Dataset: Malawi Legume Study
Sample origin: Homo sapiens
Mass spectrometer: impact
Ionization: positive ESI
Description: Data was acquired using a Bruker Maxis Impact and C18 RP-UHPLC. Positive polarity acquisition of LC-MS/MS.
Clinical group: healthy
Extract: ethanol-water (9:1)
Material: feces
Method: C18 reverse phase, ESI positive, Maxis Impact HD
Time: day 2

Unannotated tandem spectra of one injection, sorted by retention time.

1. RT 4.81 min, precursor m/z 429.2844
Small [<25%]: [84.9590,91.0556,137.0933,140.0704,153.0221,158.0791,177.0863,183.0643,201.1725,207.8725,223.9697,258.9711,298.8970,299.1529,357.4199,369.2748,369.6648,385.0898,392.1420,409.4927,414.3019]
Large [>25%]: [429.2803]

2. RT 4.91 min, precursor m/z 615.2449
Small [<25%]: [89.0595,102.0660,117.0906,124.0809,133.0887,146.0920,177.1125,225.1071,239.1178,240.1234,248.9114,265.1659,286.1284,299.0905,300.1411,383.3346,435.1793,475.9854,483.2685,552.2310]
Large [>25%]: [299.1380,615.2480]

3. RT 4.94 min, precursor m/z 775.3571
Small [<25%]: [87.0513,102.0332,159.0901,177.1113,186.0761,231.0725,239.1302,241.1342,242.1407,299.0732,300.1428,328.1718,338.1044,460.5297,563.2446,613.2957,614.2982,644.0152,672.5568,775.3495]
Large [>25%]: [299.1382,327.1718]

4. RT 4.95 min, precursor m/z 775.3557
Small [<25%]: [205.0374,211.1043,226.1091,241.1249,283.1426,284.1078,285.1685,299.1402,313.1579,327.0611,355.0913,390.9754,393.1261,443.1886,583.2671,613.3087,614.3069,635.5807,692.1668,775.3579]
Large [>25%]: [327.1707,328.1761]

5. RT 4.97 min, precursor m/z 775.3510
Small [<25%]: [86.0689,176.0090,199.1225,212.1395,223.0927,239.1148,242.1364,271.1434,299.1009,328.1765,461.1908,514.2045,537.9964,552.0656,613.2987,614.3009,708.9061,732.0671,775.3519]
Large [>25%]: [299.1408,327.1699]

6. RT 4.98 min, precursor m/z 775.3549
Small [<25%]: [102.0670,196.9700,212.1282,215.1380,300.1564,306.9719,340.2705,376.9828,440.7983,515.9886,543.5366,586.9879,613.3036,614.3047,644.0051,652.2526,662.0408,706.3853,738.3575]
Large [>25%]: [299.1404,327.1699,328.1777]

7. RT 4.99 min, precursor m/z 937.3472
Small [<25%]: [212.1258,241.1341,269.1241,297.1264,300.1450,377.9450,466.4486,479.7989,547.3285,583.2590,584.2642,609.3490,670.3088,762.3062,867.4851,872.0897,890.2723,935.3204]
Large [>25%]: [299.1408,475.1733,476.1774,937.3333]

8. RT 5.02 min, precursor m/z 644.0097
Small [<25%]: [89.0599,177.1113,192.8844,193.1084,243.1469,309.1560,326.7775,327.1319,406.9388,499.7880,515.0305,540.8180,545.8527,554.0851,584.5739,585.3318,618.0523,622.0008,622.0319,627.1984,641.2440]
Large [>25%]: [644.0110]

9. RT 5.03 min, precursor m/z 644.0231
Small [<25%]: [471.3458]
Large [>25%]: [99.9887,120.9765,235.7850,264.1049,276.1519,287.1177,323.1937,341.1544,346.0295,347.1476,397.2643,405.1383,413.0226,437.1980,454.0943,545.0211,566.1221,590.5613,602.0238,637.9985,641.0081]

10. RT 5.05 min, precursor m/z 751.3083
Small [<25%]: [168.8143,177.1030,285.1140,299.1404,300.1406,335.1913,385.2982,390.0696,438.1491,439.0496,461.1867,462.2055,477.0686,491.5019,494.4760,544.2570,582.0029,639.4357,728.0264,744.5933]
Large [>25%]: [437.1935,438.1917]

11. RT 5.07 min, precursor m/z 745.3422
Small [<25%]: [146.0567,229.1245,241.1342,248.8810,254.1832,300.1407,328.1763,365.0484,457.1617,461.1903,490.5340,493.1002,521.3081,552.3107,613.2706,613.3085,614.3044,652.5195,669.1614]
Large [>25%]: [299.1385,327.1725,743.3008]

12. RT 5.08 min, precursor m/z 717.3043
Small [<25%]: [133.0843,271.1443,431.1815,585.2642]
Large [>25%]: [299.1395,300.1449]

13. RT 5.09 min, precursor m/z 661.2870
Small [<25%]: [100.0712,133.0891,144.0692,146.0918,197.1123,209.1089,215.0062,233.0889,237.1134,255.1081,258.1081,271.1409,282.1416,286.1243,293.1825,344.1544,350.8869,401.2489,409.8858,471.7855]
Large [>25%]: [299.1438,661.2908]

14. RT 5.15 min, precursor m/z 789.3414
Small [<25%]: [241.1321,272.1309,285.1610,301.1591,327.1200,328.1696,329.1713,354.9856,439.6868,475.1720,476.1680,487.6911,499.9521,564.9917,603.2360,614.2998,625.3923,771.3253,785.2734,789.3313]
Large [>25%]: [299.1379,327.1708]

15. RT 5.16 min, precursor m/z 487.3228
Large [>25%]: [162.1122,172.1002,181.0908,187.0235,199.1456,251.0042,288.8325,288.9349,313.2726,321.1198,334.9683,352.0864,355.0931,397.6578,409.1288,423.9709,427.1104,429.9401,436.3135,439.3560,470.0736,477.0202]

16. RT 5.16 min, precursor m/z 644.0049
Small [<25%]: [144.0774,159.0301,225.0096,229.1422,243.1302,267.1805,298.1867,327.1643,346.0272,348.0124,366.8574,387.1957,388.8698,396.1998,435.4217,454.0854,455.0542,465.2222,504.2202,548.8329,624.0999]
Large [>25%]: [644.0088]

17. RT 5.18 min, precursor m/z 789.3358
Small [<25%]: [161.1338,170.1253,175.1471,181.1222,241.1376,254.1366,275.2005,358.2529,359.2836,375.2851,376.2879,452.6809,475.1711,476.1870,543.0721,593.2700,641.2348]
Large [>25%]: [299.1375,327.1733,328.1732,357.2792,358.2799]

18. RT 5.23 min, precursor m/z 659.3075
Small [<25%]: [117.0909,122.0672,124.0811,146.0898,152.0627,175.1370,212.1276,226.1060,233.1895,239.1186,271.1200,281.1324,375.1840,433.2440,447.0954,508.9074,513.9919,581.3077]
Large [>25%]: [241.1294,299.1430,373.1759,374.1817]

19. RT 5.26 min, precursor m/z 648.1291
Small [<25%]: [133.0856,193.1076,264.0099,278.1071,286.9905,295.1841,300.0662,327.0791,337.1046,349.0261,361.0473,398.0201,455.1046,457.0876,458.0884,469.1613]
Large [>25%]: [346.0322,348.0308,454.0878,456.0807,645.0179,648.1341]

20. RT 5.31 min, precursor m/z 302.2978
Large [>25%]: [219.0785,244.9114,251.0046,255.1752,269.0016,272.8953,274.8935,282.2718,284.2962,300.2697]

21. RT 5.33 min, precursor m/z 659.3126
Small [<25%]: [124.0793,146.0898,149.0625,155.0980,212.9932,229.1284,240.1258,241.1327,242.1335,253.1292,255.1543,263.0923,299.1452,328.1640,478.5644,509.8160,543.5603,560.4584,574.8470,621.3755]
Large [>25%]: [373.1748,374.1803]

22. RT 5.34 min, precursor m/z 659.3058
Small [<25%]: [215.1429,227.9835,239.1167,241.1345,299.1372,374.1782,375.1794,659.3132]
Large [>25%]: [373.1753]

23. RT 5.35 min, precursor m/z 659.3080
Small [<25%]: [102.0688,115.0757,117.0971,140.0658,177.0877,197.1335,211.1226,226.1107,227.1268,229.1271,240.1266,241.1312,243.1604,253.1294,271.1425,299.1409,321.7937,374.1769,375.1771,606.9490,657.3878]
Large [>25%]: [373.1768]

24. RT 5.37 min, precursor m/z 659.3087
Small [<25%]: [117.0532,146.1001,177.1075,198.1169,209.0837,211.0637,241.1321,254.1431,299.1477,300.1317,342.3128,344.2119,352.1868,355.0914,519.6899,557.2436,575.4770,613.0096,638.9848,646.9339]
Large [>25%]: [373.1766,374.1814]

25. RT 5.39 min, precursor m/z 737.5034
Small [<25%]: [89.0604,124.0782,133.0865,140.0676,164.0647,168.1144,184.0743,361.2622,406.1893,583.5311,591.0060,607.0483,641.9756,645.2488,660.2745,676.0055,684.0445,690.0873,720.4708,731.0368,733.2689]
Large [>25%]: [737.5045]

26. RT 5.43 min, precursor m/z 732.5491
Large [>25%]: [89.0627,104.1018,117.0933,166.0961,174.8921,221.0143,278.0578,366.0200,409.1963,421.1239,435.1355,464.9834,568.0820,585.1058,599.0714,626.9155,644.9730,703.0419,715.5303,726.2029,730.0673,732.5433]

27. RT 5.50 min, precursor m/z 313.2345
Small [<25%]: [88.0781,99.0783,121.0993,125.0581,169.1216,213.0879,227.0184,228.8534,243.0499,250.0862,250.9427,261.0645,266.0908,270.9602,285.0085,285.1914,288.9069,292.0785,295.2320,295.8327]
Large [>25%]: [149.0604,313.2354]

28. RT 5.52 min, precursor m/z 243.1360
Small [<25%]: [85.1029,122.0572,128.9865,141.0395,172.0755,191.9995,197.0121,198.1234,213.0415,221.0942,239.0659]
Large [>25%]: [243.1352]

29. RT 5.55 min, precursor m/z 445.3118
Small [<25%]: [95.0802,111.1212,214.2014,246.0343,324.0652,334.1096,352.0981,369.0371,374.2326,382.8860,388.2032,398.9815,404.9301,412.1445,419.1718,420.0140,420.5131,424.0215,425.1339,436.2337,443.2942]
Large [>25%]: [445.3131]

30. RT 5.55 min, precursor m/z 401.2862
Small [<25%]: [92.9401,95.0824,99.9892,133.0593,133.9682,169.1245,177.9784,214.1027,259.1545,272.9379,326.1565,339.1995,355.1346,366.1222,369.0206,376.9972,378.9608,381.0107,382.0019,385.0428,391.0071]
Large [>25%]: [401.2893]

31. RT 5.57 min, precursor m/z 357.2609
Small [<25%]: [76.0389,80.9493,83.0856,84.0841,118.9203,135.1111,149.0561,159.9538,175.1511,195.1154,220.9303,222.0703,223.0589,252.0813,272.1405,284.0709,306.2971,321.0667,323.1353,344.1920,355.2765]
Large [>25%]: [357.2603]

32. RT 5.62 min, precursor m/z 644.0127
Small [<25%]: [89.0601,160.0139,206.9940,210.1161,215.0596,216.1116,225.1097,279.8224,281.9382,286.1400,315.0279,318.0796,338.9292,465.2283,468.0888,563.0506,579.2840,623.1102,628.2282,641.9760,642.2810]
Large [>25%]: [644.0096]

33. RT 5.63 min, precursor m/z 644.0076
Small [<25%]: [146.0935,174.9463,188.0992,193.1269,211.1097,240.2382,243.9704,313.1489,317.0765,349.0207,362.9934,366.8707,395.2514,412.1964,473.2610,478.9467,504.2075,538.8902,580.2975,596.6696,641.2877]
Large [>25%]: [644.0096]

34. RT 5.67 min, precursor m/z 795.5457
Small [<25%]: [115.9923,120.0823,130.9994,233.1796,264.2664,312.0657,334.0590,457.9870,486.3164,529.2114,590.5568,641.2139,691.9968,699.2758,705.9805,706.9221,738.5150,748.9606,791.5862,792.5877,793.4579]
Large [>25%]: [795.5433]

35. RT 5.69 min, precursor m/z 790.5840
Large [>25%]: [116.0786,117.0906,131.0011,167.0746,168.0409,184.0711,202.1365,210.9710,225.9458,266.2774,288.1954,327.1694,414.4878,563.3824,564.0452,583.0742,620.6602,641.0226,669.0867,714.3839,721.8505,790.5907]

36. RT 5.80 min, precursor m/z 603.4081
Small [<25%]: [89.0580,155.0112,155.0984,167.0668,263.0526,314.6717,328.0695,342.3056,343.2712,343.3070,441.2332,503.2569,514.7095,516.3182,534.0875,564.3181,565.3095,582.8428,583.3191,584.3346]
Large [>25%]: [341.3101,603.4114]

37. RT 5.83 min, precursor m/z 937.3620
Small [<25%]: [213.0076,213.0549,223.0903,225.1417,269.1325,271.1143,283.1062,297.1242,300.1427,334.9661,457.1653,476.1643,583.2405,584.2614,645.6794,699.0800,761.3057,817.4011,890.9346,937.3526]
Large [>25%]: [299.1371,475.1724]

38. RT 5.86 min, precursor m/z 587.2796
Small [<25%]: [85.0249,133.0843,146.0903,150.0132,189.0133,245.9384,298.1238,300.1553,301.1573,303.1693,401.9677,444.1075,465.2367,470.0485,494.1456,524.0318,532.3367,556.5262,560.7484,587.2836]
Large [>25%]: [180.1038,299.1433]

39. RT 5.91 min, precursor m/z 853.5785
Small [<25%]: [87.0423,213.9505,239.0930,288.9341,297.1517,300.9523,307.2400,355.2381,502.6987,503.1570,588.0155,601.0818,617.1778,671.2858,693.9146,694.9956,700.7791,777.0300,794.3400,801.5675,841.6973]
Large [>25%]: [853.5881]

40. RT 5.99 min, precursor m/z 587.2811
Small [<25%]: [118.9210,180.1028,199.1345,210.1122,210.9661,242.2871,272.1534,337.1124,343.1559,366.0910,402.0736,405.1656,464.2255,465.1998,545.6692,584.2578,584.2781]
Large [>25%]: [299.1417,300.1404,301.1566,303.1758,587.2817]

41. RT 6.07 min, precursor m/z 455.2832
Small [<25%]: [142.0233,216.0651,282.2776,313.2434,315.2719,333.3982,393.2452,436.2843]
Large [>25%]: [313.2742,314.2796]

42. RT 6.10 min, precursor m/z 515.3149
Small [<25%]: [86.0982,146.9813,188.9832,191.0310,198.9691,283.2690,313.2742,342.6835,353.1034,370.3589,394.1362,447.6890,460.2546,475.0780,478.3310,485.7744]
Large [>25%]: [104.1061,459.2464,515.3159]

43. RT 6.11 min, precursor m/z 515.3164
Small [<25%]: [86.0933,105.1124,146.9809,181.0249,185.0871,449.2040,459.1793,460.2482,478.3273,485.7735,491.2309]
Large [>25%]: [104.1066,313.2719,459.2485,515.3168]

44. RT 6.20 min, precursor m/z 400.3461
Small [<25%]: [122.0053,123.0415,162.9977,232.0905,233.0143,243.0874,246.9891,247.9297,257.2484,265.2150,283.2722,296.3036,321.9243,335.9924,339.2503,341.2572,343.1108,382.1581,385.2709,398.3220]
Large [>25%]: [85.0297,400.3422]

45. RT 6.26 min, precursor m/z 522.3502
Small [<25%]: [86.1006,124.9353,162.1142,177.0254,206.0026,251.1606,253.1694,272.0177,341.3020,354.3133,460.2569,460.3051,461.2494,476.7819,506.3592,520.2637,520.3193,520.7195]
Large [>25%]: [104.1084,124.9987,184.0716,519.3320]

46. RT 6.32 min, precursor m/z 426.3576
Small [<25%]: [86.0188,144.0984,152.9691,154.9699,215.1466,252.2784,261.1124,271.7313,281.0991,285.1305,318.3193,352.6933,357.2346,367.3013,375.2404,391.0830,400.7455,418.1425,424.2739]
Large [>25%]: [85.0282,339.2216,424.3461]

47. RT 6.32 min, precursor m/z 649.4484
Small [<25%]: [133.0868,195.0780,257.0372,324.2654,337.1141,345.0949,345.2327,355.1914,403.1530,426.9351,460.2983,496.3499,509.3118,510.5190,527.3048,543.7715,571.3461,574.3069,632.5079,646.9759,647.3215]
Large [>25%]: [649.4561]

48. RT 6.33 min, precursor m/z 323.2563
Small [<25%]: [79.0535,83.0856,93.0664,131.9774,137.1422,161.1349,172.1426,174.9881,177.0436,181.0501,191.1767,209.1902,213.1818,242.9091,254.0258,257.0847,282.0208,282.9331,283.2617,284.2686,321.1295]
Large [>25%]: [323.2539]

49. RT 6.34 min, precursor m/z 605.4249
Small [<25%]: [124.9998,133.0860,177.0166,207.0366,224.2108,249.0255,283.2671,307.2016,309.8369,323.8831,341.2997,342.3150,342.8835,344.3864,407.8674,414.2800,418.2846,441.7442,454.2665,567.3248,593.3589]
Large [>25%]: [605.4214]

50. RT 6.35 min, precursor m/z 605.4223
Small [<25%]: [89.0558,90.9759,124.0797,144.0784,146.9841,147.1159,205.0299,217.0339,219.1309,282.2798,310.0946,315.1405,341.3091,342.3119,343.3103,348.3189,380.6742,486.2770,520.4082,526.6575,603.6711]
Large [>25%]: [605.4233]

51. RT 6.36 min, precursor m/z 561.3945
Small [<25%]: [120.9663,123.0382,135.0860,139.0428,149.1356,152.0048,177.1087,228.9710,261.0341,265.2704,276.1225,317.1573,331.9441,355.1201,374.6989,394.4141,435.9061,441.0589,467.7892,480.4255,558.4808]
Large [>25%]: [561.4000]

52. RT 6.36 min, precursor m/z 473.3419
Small [<25%]: [161.0988,168.0384,173.0836,183.0260,196.9617,219.9103,246.9219,270.1312,288.0130,299.2548,344.8241,382.2111,396.9701,401.2743,414.0236,433.2406,446.2097,467.0196,467.2181,468.9092,470.2715]
Large [>25%]: [473.3441]

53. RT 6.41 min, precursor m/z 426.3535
Small [<25%]: [113.0964,147.1142,158.9821,165.0909,252.2588,257.0656,259.0011,259.2701,322.3098,327.2630,345.2000,373.2349,373.7662,394.2454,424.0829,424.3847]
Large [>25%]: [85.0284,144.1068,194.9978,201.1539,233.8347,424.3339]

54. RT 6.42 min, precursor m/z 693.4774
Small [<25%]: [89.0621,95.0906,99.0795,104.1078,124.0791,264.9998,277.9612,301.0969,325.0820,343.0895,362.9428,389.0491,465.3203,535.5430,552.6285,554.7996,589.0937,624.8129,669.2668,676.1331]
Large [>25%]: [552.5331,693.4781]

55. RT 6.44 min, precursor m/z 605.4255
Small [<25%]: [87.0424,124.0776,146.0904,179.9748,237.0117,266.1565,294.8312,315.2441,322.9814,336.0732,341.3011,342.3162,352.1287,440.2905,501.2203,523.6478,538.8950,544.3403,549.7449,598.5005,602.3704]
Large [>25%]: [605.4247]

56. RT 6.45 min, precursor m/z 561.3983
Small [<25%]: [100.1121,155.0098,245.0667,252.8588,266.2013,282.2747,311.2306,363.1581,382.0408,387.9070,389.9825,390.0238,497.1587,501.2289,510.6050,526.1991,529.0496,531.3115,540.9926,541.2368,559.7208]
Large [>25%]: [561.3987]

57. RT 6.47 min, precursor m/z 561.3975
Small [<25%]: [99.0461,159.1223,178.1182,191.0187,214.0497,293.2126,321.0928,340.1352,368.3395,400.8770,401.1532,423.2140,427.2687,444.3767,454.7963,459.0632,468.8812,499.9771,515.2977,540.8527,559.0715]
Large [>25%]: [561.3912]

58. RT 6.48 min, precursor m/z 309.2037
Small [<25%]: [85.0260,114.9640,130.1635,191.0317,196.1134,197.1169,214.1087,223.0827,232.9331,242.8603,247.1180,250.9263,263.2426,263.9906,273.0232,287.6925,307.1464]
Large [>25%]: [309.2010]

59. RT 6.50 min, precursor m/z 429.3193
Small [<25%]: [85.0278,124.0780,136.0004,150.0340,180.8941,207.2021,246.2101,247.9427,252.0606,258.0390,295.0189,297.0219,324.3224,369.1786,369.2633,370.1835,411.2616,426.3507,426.3811,427.3072]
Large [>25%]: [427.3588,429.3227]

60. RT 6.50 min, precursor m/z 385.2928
Small [<25%]: [83.0494,84.0823,96.9844,130.0549,194.9148,237.1421,301.8634,319.1508,327.0969,327.2779,351.0221,353.0501,354.1058,354.2336,355.2181,361.1544,366.9978,367.3356,371.0332,373.2133,375.7659]
Large [>25%]: [385.2935]
